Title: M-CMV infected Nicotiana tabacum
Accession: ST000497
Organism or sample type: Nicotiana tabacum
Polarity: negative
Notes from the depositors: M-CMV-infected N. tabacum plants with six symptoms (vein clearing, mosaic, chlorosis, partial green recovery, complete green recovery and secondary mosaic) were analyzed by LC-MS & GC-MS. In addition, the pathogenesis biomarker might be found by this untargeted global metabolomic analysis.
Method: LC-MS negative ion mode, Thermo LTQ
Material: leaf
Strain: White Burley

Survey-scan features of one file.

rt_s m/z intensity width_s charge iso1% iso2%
307 357.4 1.9e3 4 - - -
307 396.1 1.3e3 5 - - -
307 348.5 1.3e3 13 - - -
307 469.5 1.1e3 2 - - -
307 544.5 1.1e3 6 - - -
307 471.5 9.5e2 12 - - -
307 176.1 9.3e2 8 - - -
307 427.4 8.9e2 11 - - -
307 670.5 8.9e2 7 - - -
307 645.5 4.0e3 2 1 41 -
307 622.2 1.7e3 5 - - -
307 320.4 1.5e3 6 - - -
307 689.3 1.3e3 7 - - -
307 442.5 1.1e3 3 - - -
308 327.3 5.3e3 10 - - -
308 322.3 4.4e3 2 - - -
308 501.3 3.5e3 4 1 36 -
308 196.1 1.3e3 2 - - -
308 499.4 1.2e3 22 - - -
308 694.7 1.0e3 7 - - -
308 435.3 8.0e2 10 - - -
308 789.6 7.8e2 8 - - -
308 682.4 7.6e2 3 - - -
308 399.2 2.5e3 3 - - -
308 237.2 2.0e3 3 - - -
308 376.7 1.4e3 2 - - -
308 725.5 1.1e3 4 - - -
308 860.6 9.2e2 3 - - -
308 741.4 8.7e2 4 - - -
308 571.4 7.9e2 5 - - -
308 206.3 3.3e3 2 - - -
308 525.2 1.8e3 3 - - -
308 354.4 1.5e3 8 - - -
308 368.4 8.9e2 14 - - -
308 491.3 8.4e2 5 - - -
308 983.3 8.2e2 5 - - -
308 601.2 7.7e2 4 - - -
309 288.1 5.8e3 2 1 23 -
309 619.2 5.4e3 2 - - -
309 341.3 3.9e3 8 - - -
